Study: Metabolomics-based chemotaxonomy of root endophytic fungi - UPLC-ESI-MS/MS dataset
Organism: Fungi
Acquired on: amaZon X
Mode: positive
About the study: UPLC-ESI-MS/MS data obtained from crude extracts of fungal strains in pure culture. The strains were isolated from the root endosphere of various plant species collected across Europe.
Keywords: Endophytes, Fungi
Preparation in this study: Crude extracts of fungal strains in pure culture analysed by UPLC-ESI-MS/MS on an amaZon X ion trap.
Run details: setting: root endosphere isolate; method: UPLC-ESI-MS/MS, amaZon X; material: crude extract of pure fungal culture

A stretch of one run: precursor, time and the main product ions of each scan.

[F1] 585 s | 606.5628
```
493.189|1000
494.177|273
308.117|174
280.080|121
421.196|71
495.160|67
393.156|61
309.102|55
407.187|32
294.107|30
298.134|28
326.074|20
```

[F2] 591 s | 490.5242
```
472.283|1000
454.292|746
473.276|334
455.268|225
436.246|151
474.247|55
292.108|43
437.307|39
298.137|39
456.324|38
316.184|33
256.056|24
```

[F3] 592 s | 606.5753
```
589.161|1000
543.140|686
525.163|647
526.156|376
590.126|305
544.154|282
493.245|233
587.143|107
562.179|105
561.103|104
571.043|103
588.517|69
494.231|65
308.177|54
572.103|53
280.140|52
541.079|44
545.462|37
```

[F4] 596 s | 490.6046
```
472.253|1000
454.272|852
473.275|279
455.293|267
436.272|185
474.303|65
292.038|61
437.276|46
456.293|38
274.055|25
```

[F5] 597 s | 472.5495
```
454.306|1000
455.281|273
316.114|132
456.289|51
274.133|49
317.163|31
```

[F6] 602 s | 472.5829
```
454.286|1000
455.271|303
316.106|130
456.257|49
274.120|34
317.179|28
342.131|26
358.219|21
```

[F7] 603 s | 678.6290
```
620.289|1000
660.334|801
621.281|366
661.267|274
565.264|116
622.296|89
662.281|61
507.223|41
566.211|36
634.300|31
658.434|28
352.182|28
467.291|25
563.311|24
503.264|23
659.481|22
```

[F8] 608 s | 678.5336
```
660.323|1000
620.265|899
661.304|351
621.247|332
659.387|250
565.260|97
662.267|85
232.139|57
658.385|52
214.148|32
566.234|31
507.271|30
622.287|28
467.231|26
634.285|26
642.211|23
592.229|21
```

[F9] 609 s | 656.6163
```
638.282|1000
598.283|572
639.277|404
640.268|240
556.295|137
612.189|137
599.243|133
196.132|113
210.157|64
214.137|58
426.283|49
427.182|48
425.284|48
232.135|43
212.115|42
600.286|30
283.164|30
357.291|26
```

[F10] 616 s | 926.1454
```
612.247|1000
613.283|332
499.298|101
584.253|65
399.207|50
445.037|41
500.249|27
427.278|24
```

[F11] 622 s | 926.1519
```
612.251|1000
613.243|268
499.235|131
399.222|64
584.296|43
445.161|41
500.229|32
417.185|30
```

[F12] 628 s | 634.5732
```
521.230|1000
522.203|341
308.111|285
336.124|270
421.210|168
549.247|145
449.231|109
422.242|79
218.141|77
309.115|67
523.214|57
550.203|50
337.119|46
326.159|45
354.210|23
```
